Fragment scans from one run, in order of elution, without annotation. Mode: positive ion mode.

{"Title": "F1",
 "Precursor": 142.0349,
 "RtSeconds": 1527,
 "mz": [137.0292, 131.9742, 129.0202, 128.0192, 127.0346, 123.0139, 120.9808, 119.0190, 118.9674, 118.0350, 116.9718, 113.9638, 113.0191, 110.0089, 108.9583, 106.0042, 105.0035, 102.9703, 101.0256, 100.0246, 99.0033, 98.9598, 90.9480, 86.9931, 84.9600, 83.0858, 82.0139, 72.9376, 68.9826, 56.9428, 55.0548],
 "intensity": [39, 198, 73, 999, 153, 183, 29, 124, 30, 328, 34, 263, 245, 63, 28, 33, 475, 50, 27, 473, 42, 23, 81, 119, 207, 23, 44, 153, 36, 46, 21]}

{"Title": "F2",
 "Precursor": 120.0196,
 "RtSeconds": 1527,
 "mz": [120.0195, 111.0233, 109.0348, 107.0012, 106.9636, 106.0042, 105.0034, 104.9481, 97.0076, 96.8783, 91.0545, 91.0241, 88.9907, 88.9528, 87.9937, 87.9562, 86.9930, 86.9641, 86.9560, 84.9602, 75.9451, 68.9826, 60.9582, 56.9655],
 "intensity": [65, 52, 42, 137, 142, 294, 999, 26, 35, 29, 225, 52, 42, 451, 77, 82, 214, 32, 69, 131, 29, 85, 70, 32]}

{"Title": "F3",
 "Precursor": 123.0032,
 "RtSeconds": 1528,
 "mz": [117.0140, 113.0191, 111.0235, 108.9902, 99.0035, 97.0079, 80.9932, 79.0546, 78.9973, 58.9539],
 "intensity": [57, 999, 224, 29, 966, 383, 27, 39, 28, 58]}

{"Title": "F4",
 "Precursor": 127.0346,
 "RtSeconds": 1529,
 "mz": [127.0345, 123.0137, 120.9808, 118.0349, 117.0397, 116.9720, 113.0190, 111.0230, 109.1012, 105.0034, 102.9704, 100.0244, 99.0034, 97.0078, 85.9635, 84.9600, 81.0702, 71.9522, 57.9354, 56.9653],
 "intensity": [202, 22, 158, 21, 24, 57, 494, 36, 34, 54, 278, 35, 124, 34, 39, 999, 25, 23, 28, 79]}

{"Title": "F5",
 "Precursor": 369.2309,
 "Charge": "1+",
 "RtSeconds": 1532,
 "mz": [360.2502, 359.2464, 355.2534, 342.2393, 341.2360, 327.0788, 323.2242, 97.1344, 97.1013, 92.8877, 81.0081, 71.0859, 57.0703],
 "intensity": [60, 635, 31, 132, 999, 27, 182, 23, 32, 26, 25, 34, 31]}

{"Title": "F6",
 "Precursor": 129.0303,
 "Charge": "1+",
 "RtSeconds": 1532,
 "mz": [129.0302, 127.0345, 118.9675, 116.9719, 115.0147, 113.0190, 105.0034, 100.0246, 99.0034, 88.9529, 83.0860, 69.0704, 55.0548],
 "intensity": [45, 263, 20, 28, 999, 331, 43, 25, 29, 37, 37, 86, 36]}

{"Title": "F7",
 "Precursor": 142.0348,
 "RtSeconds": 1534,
 "mz": [142.0349, 137.0291, 131.9741, 129.0203, 128.0192, 127.0345, 123.0139, 120.9808, 119.0191, 118.9675, 118.0350, 116.9719, 113.9638, 113.0191, 110.0086, 108.9585, 106.0045, 105.0034, 102.9704, 100.0245, 99.0035, 90.9479, 86.9930, 84.9600, 83.0859, 82.0140, 72.9375, 68.9826, 56.9429],
 "intensity": [27, 47, 176, 58, 999, 122, 168, 24, 114, 27, 349, 29, 244, 223, 54, 29, 25, 437, 55, 437, 41, 95, 126, 193, 21, 54, 149, 48, 47]}

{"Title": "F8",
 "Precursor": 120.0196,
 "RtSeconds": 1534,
 "mz": [120.0203, 111.0239, 109.0349, 107.0013, 106.9632, 106.0042, 105.0035, 96.0357, 92.0578, 91.0544, 88.9904, 88.9529, 87.9939, 87.9563, 86.9930, 86.9641, 86.9558, 84.9600, 77.0089, 68.9826, 60.9582, 56.9652],
 "intensity": [78, 44, 40, 153, 111, 345, 999, 21, 28, 220, 25, 387, 79, 46, 212, 43, 52, 140, 30, 83, 40, 27]}

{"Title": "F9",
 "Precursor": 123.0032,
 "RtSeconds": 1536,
 "mz": [117.0138, 113.0190, 111.0234, 108.9903, 99.0035, 97.0079, 81.0699, 80.9933, 79.0544, 78.9974, 58.9538],
 "intensity": [32, 979, 160, 30, 999, 353, 38, 27, 33, 39, 57]}

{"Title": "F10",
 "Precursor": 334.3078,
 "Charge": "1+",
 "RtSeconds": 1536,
 "mz": [334.3079, 331.3842, 287.6888, 127.8319, 81.0699, 66.0237, 59.9790, 57.0704],
 "intensity": [999, 56, 66, 51, 55, 51, 47, 90]}

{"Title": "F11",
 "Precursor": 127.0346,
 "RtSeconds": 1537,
 "mz": [127.0345, 120.9809, 116.9721, 113.0190, 111.0233, 109.1012, 105.0034, 102.9705, 100.0243, 99.0035, 97.0078, 85.9634, 84.9600, 81.0704, 71.9522, 57.9354, 56.9654],
 "intensity": [210, 145, 67, 517, 33, 37, 44, 271, 27, 126, 37, 42, 999, 26, 21, 29, 85]}

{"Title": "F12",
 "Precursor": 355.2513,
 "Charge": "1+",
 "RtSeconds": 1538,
 "mz": [342.2396, 341.2359, 324.2285, 323.2249, 120.9809, 103.0756, 102.9705, 91.0580, 84.9601, 64.9248, 64.9209],
 "intensity": [146, 999, 29, 217, 39, 25, 94, 21, 428, 65, 73]}

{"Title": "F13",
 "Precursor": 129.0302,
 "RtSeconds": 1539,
 "mz": [129.0302, 127.0345, 116.9719, 115.0147, 113.0190, 105.0035, 99.0034, 88.9529, 83.0860, 69.0704, 55.0548],
 "intensity": [41, 259, 36, 999, 318, 43, 39, 31, 39, 92, 27]}

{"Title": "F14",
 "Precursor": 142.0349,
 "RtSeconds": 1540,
 "mz": [142.0345, 139.9880, 137.0294, 131.9743, 129.0204, 128.0193, 127.0346, 123.0140, 120.9808, 119.0358, 119.0190, 118.9675, 118.0350, 116.9719, 113.9639, 113.0191, 110.0088, 108.9585, 106.0043, 105.0035, 102.9706, 100.0246, 99.0035, 98.9598, 95.0857, 90.9480, 86.9931, 84.9601, 82.0141, 81.0703, 72.9376, 68.9828, 56.9429],
 "intensity": [24, 22, 49, 214, 60, 999, 171, 176, 27, 24, 113, 38, 308, 26, 240, 251, 59, 27, 29, 480, 49, 509, 41, 23, 21, 89, 124, 166, 56, 21, 128, 41, 49]}

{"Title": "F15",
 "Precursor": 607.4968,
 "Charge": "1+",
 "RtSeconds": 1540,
 "mz": [364.2520, 360.2498, 359.2467, 342.2394, 341.2362, 323.2253],
 "intensity": [21, 58, 673, 90, 999, 201]}

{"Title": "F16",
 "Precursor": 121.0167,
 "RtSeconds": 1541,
 "mz": [121.0165, 114.1117, 111.0235, 107.0011, 106.9634, 106.0041, 102.9703, 97.0079, 93.0701, 88.9908, 88.9530, 84.9601, 70.9801, 60.9582, 58.9041, 56.9654],
 "intensity": [130, 34, 140, 435, 312, 229, 52, 129, 90, 98, 999, 219, 31, 157, 28, 45]}

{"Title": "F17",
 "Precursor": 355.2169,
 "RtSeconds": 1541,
 "mz": [355.2154, 342.2402, 341.2363, 324.2309, 323.2253, 120.9810, 102.9705, 84.9592],
 "intensity": [294, 116, 999, 24, 208, 44, 103, 555]}

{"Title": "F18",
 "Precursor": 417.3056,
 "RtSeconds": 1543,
 "mz": [389.2753, 389.1760, 369.2139, 362.2818, 361.2794, 343.2709, 307.2506, 300.3453, 184.0741, 174.8778, 85.1016, 71.0863, 65.9476, 65.9438, 57.0703],
 "intensity": [157, 27, 28, 133, 999, 35, 57, 24, 27, 22, 26, 28, 152, 44, 27]}

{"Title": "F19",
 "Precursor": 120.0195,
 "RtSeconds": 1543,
 "mz": [120.0196, 111.0236, 107.0009, 106.9631, 106.0041, 105.0035, 91.0545, 88.9529, 87.9939, 86.9931, 86.9562, 84.9599, 68.9826, 60.9582, 58.9984, 51.9677],
 "intensity": [90, 70, 131, 159, 304, 999, 286, 355, 62, 224, 75, 138, 81, 79, 30, 28]}

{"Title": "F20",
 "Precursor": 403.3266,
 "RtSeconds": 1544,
 "mz": [389.2752, 375.2983, 362.2819, 361.2802, 360.2501, 343.2719, 342.2390, 307.2503],
 "intensity": [33, 26, 164, 999, 34, 64, 39, 38]}

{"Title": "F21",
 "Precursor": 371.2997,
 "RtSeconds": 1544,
 "mz": [362.2820, 361.2803, 360.2502, 355.0698, 343.2752, 343.2391, 342.2397, 341.2352, 324.2283, 307.2473, 285.0101, 100.0396, 91.0577, 57.0704],
 "intensity": [208, 999, 100, 41, 78, 43, 165, 27, 36, 54, 37, 24, 64, 20]}

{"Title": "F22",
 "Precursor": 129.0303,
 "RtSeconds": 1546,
 "mz": [129.0303, 127.0346, 116.9720, 115.0147, 113.0191, 105.0034, 100.0247, 99.0033, 88.9529, 83.0859, 69.0704, 55.0549],
 "intensity": [43, 236, 37, 999, 318, 45, 26, 39, 42, 42, 80, 33]}

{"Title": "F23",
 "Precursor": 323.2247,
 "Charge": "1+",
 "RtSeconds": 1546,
 "mz": [323.2252, 277.0963, 177.9868, 109.1016, 92.9862, 68.0937, 68.0903, 66.9097, 56.9653],
 "intensity": [999, 38, 9, 13, 20, 17, 10, 9, 37]}

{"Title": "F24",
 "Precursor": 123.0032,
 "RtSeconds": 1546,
 "mz": [117.0138, 113.0191, 111.0235, 108.9903, 99.0035, 97.0079, 81.0702, 80.9931, 79.0546, 78.9974, 58.9539],
 "intensity": [36, 985, 209, 28, 999, 368, 35, 24, 36, 39, 33]}

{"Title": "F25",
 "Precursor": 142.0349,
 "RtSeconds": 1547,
 "mz": [142.0350, 137.0298, 131.9742, 129.0204, 128.0193, 127.0347, 123.0140, 120.9807, 119.0190, 118.9673, 118.0350, 116.9719, 113.9639, 113.0191, 110.0089, 108.9583, 106.0045, 105.0035, 102.9704, 101.0254, 100.0246, 99.0035, 90.9480, 86.9931, 84.9601, 82.0141, 72.9376, 68.9825, 56.9429],
 "intensity": [25, 49, 198, 63, 999, 151, 172, 28, 117, 40, 342, 35, 301, 253, 62, 33, 27, 479, 52, 31, 509, 47, 80, 135, 148, 46, 143, 39, 54]}

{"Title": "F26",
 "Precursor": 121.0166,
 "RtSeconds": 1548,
 "mz": [121.0164, 111.0236, 107.0011, 106.9634, 106.0041, 105.0036, 104.9483, 102.9706, 97.0079, 93.0702, 93.0216, 88.9906, 88.9529, 87.9934, 84.9600, 75.9451, 70.9800, 60.9583, 57.9354, 56.9652, 55.0549, 53.9954],
 "intensity": [94, 160, 443, 317, 189, 35, 48, 59, 88, 44, 27, 114, 999, 30, 254, 36, 25, 139, 30, 42, 25, 22]}

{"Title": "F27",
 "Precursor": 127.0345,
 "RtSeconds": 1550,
 "mz": [127.0344, 120.9808, 116.9721, 113.0190, 111.0235, 109.1015, 105.0035, 102.9704, 100.0244, 99.0034, 97.0078, 85.9633, 84.9600, 81.0703, 57.9354, 56.9654],
 "intensity": [190, 155, 63, 482, 20, 38, 39, 256, 29, 106, 32, 41, 999, 25, 38, 93]}

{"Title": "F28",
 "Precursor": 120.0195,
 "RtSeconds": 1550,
 "mz": [120.0201, 111.0237, 107.0011, 106.9633, 106.0042, 105.0035, 102.9708, 97.0082, 92.0572, 91.0545, 91.0241, 88.9529, 87.9940, 87.9564, 86.9930, 86.9561, 84.9600, 69.9834, 68.9826, 60.9582, 58.9805, 58.9611],
 "intensity": [97, 36, 124, 100, 295, 999, 33, 28, 41, 243, 37, 426, 89, 49, 253, 67, 97, 37, 96, 56, 28, 26]}

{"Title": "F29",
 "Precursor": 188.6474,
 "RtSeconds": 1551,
 "mz": [175.0454, 175.0287, 165.9613, 165.0242, 147.0134, 136.9595, 121.9729, 120.9815, 107.0062, 105.0034, 102.9705, 84.9600, 73.0654, 56.9653],
 "intensity": [308, 132, 102, 226, 129, 130, 390, 135, 106, 308, 284, 999, 125, 169]}

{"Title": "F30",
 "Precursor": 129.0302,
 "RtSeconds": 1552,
 "mz": [129.0300, 127.0345, 118.9674, 118.0350, 116.9718, 115.0147, 113.0190, 105.0034, 100.0246, 99.0035, 88.9528, 83.0857, 69.0703, 55.0548],
 "intensity": [36, 252, 21, 22, 38, 999, 318, 44, 26, 35, 50, 36, 80, 33]}

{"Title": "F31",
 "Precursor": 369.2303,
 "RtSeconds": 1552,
 "mz": [364.2479, 360.2508, 359.2464, 342.2395, 341.2359, 338.3430, 324.2293, 323.2241],
 "intensity": [21, 82, 697, 131, 999, 21, 31, 214]}

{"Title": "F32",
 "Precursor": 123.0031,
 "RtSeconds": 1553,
 "mz": [117.0135, 113.0190, 111.0234, 99.0035, 97.0078, 81.0702, 80.9931, 79.0546, 78.9974, 58.9538],
 "intensity": [48, 927, 173, 999, 329, 29, 27, 40, 35, 43]}

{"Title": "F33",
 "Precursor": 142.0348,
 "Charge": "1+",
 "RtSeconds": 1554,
 "mz": [142.0348, 137.0291, 131.9742, 129.0205, 128.0192, 127.0346, 123.0138, 120.9808, 119.0190, 118.9675, 118.0351, 116.9719, 113.9638, 113.0190, 110.0088, 108.9585, 106.0042, 105.0034, 102.9702, 101.0257, 100.0245, 99.0034, 90.9479, 86.9930, 84.9600, 82.0141, 72.9375, 68.9826, 56.9428, 55.0547],
 "intensity": [22, 47, 183, 65, 999, 175, 175, 24, 112, 42, 323, 25, 265, 247, 58, 22, 30, 487, 44, 30, 539, 54, 90, 135, 158, 55, 140, 35, 50, 21]}

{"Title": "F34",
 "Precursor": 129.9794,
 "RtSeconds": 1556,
 "mz": [127.0346, 124.9738, 120.9810, 118.9678, 117.9799, 116.9721, 116.0181, 115.0148, 114.9561, 113.0191, 106.9634, 102.9705, 99.0035, 88.9529, 84.9601, 83.0860, 73.0652, 69.0704, 59.0497, 57.9354, 57.0704, 56.9655, 55.0548],
 "intensity": [265, 21, 123, 34, 47, 111, 25, 999, 23, 304, 49, 229, 44, 135, 775, 26, 21, 106, 26, 35, 24, 52, 32]}

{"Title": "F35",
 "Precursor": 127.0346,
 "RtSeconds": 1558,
 "mz": [127.0345, 120.9808, 116.9720, 113.0190, 111.0234, 109.1013, 105.0035, 102.9704, 100.0246, 99.0034, 97.0078, 85.9633, 84.9600, 81.0703, 71.9523, 57.9354, 56.9654],
 "intensity": [214, 144, 49, 537, 27, 40, 38, 266, 32, 129, 41, 40, 999, 24, 28, 30, 84]}

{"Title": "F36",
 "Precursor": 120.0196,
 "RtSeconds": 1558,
 "mz": [120.0199, 111.0231, 109.0347, 107.0005, 106.9631, 106.0040, 105.0034, 97.0078, 92.0251, 91.0545, 91.0245, 88.9529, 87.9937, 87.9561, 86.9930, 86.9641, 86.9560, 84.9600, 75.0749, 68.9825, 60.9580, 56.9651],
 "intensity": [100, 58, 49, 145, 153, 337, 999, 42, 28, 245, 37, 464, 61, 70, 213, 68, 60, 100, 28, 77, 72, 44]}

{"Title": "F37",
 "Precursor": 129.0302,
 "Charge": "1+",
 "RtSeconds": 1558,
 "mz": [129.0300, 127.0345, 116.9719, 115.0147, 113.0190, 105.0034, 100.0243, 99.0034, 88.9529, 83.0858, 69.0704],
 "intensity": [40, 246, 38, 999, 303, 39, 21, 43, 37, 25, 57]}

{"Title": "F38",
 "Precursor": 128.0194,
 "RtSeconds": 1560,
 "mz": [128.0192, 123.0139, 118.0348, 116.9720, 115.0146, 113.0190, 111.0235, 109.1014, 105.0035, 100.0246, 99.0035, 97.0078, 86.9931, 86.9643, 86.9562, 84.9600, 83.0858, 81.0701, 69.0704, 57.9352, 55.0548, 51.9406],
 "intensity": [118, 52, 74, 115, 999, 780, 25, 41, 134, 96, 166, 40, 38, 30, 42, 65, 43, 27, 53, 26, 26, 44]}

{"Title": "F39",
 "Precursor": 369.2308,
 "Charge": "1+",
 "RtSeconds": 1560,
 "mz": [360.2486, 359.2463, 342.2397, 341.2357, 323.2247, 97.1019, 71.0859, 57.0704],
 "intensity": [63, 644, 142, 999, 211, 20, 35, 21]}

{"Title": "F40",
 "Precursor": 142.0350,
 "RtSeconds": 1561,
 "mz": [142.0351, 137.0294, 131.9743, 129.0203, 128.0193, 127.0348, 123.0140, 120.9811, 119.0191, 118.9675, 118.0350, 116.9722, 113.9639, 113.0191, 110.0084, 108.9584, 106.0043, 105.0036, 102.9707, 101.0255, 100.0246, 99.0035, 90.9479, 86.9931, 84.9601, 83.0859, 82.0141, 72.9377, 68.9825, 65.9808, 56.9429],
 "intensity": [24, 44, 167, 61, 999, 154, 179, 26, 120, 34, 300, 21, 223, 260, 53, 30, 32, 477, 48, 23, 527, 38, 79, 132, 166, 27, 40, 138, 37, 56, 52]}

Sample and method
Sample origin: Pavona decussata
MS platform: ThermoTM Q-ExactiveTM mass spectrometer
Preparation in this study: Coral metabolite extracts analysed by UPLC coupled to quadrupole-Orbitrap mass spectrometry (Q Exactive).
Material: coral
Data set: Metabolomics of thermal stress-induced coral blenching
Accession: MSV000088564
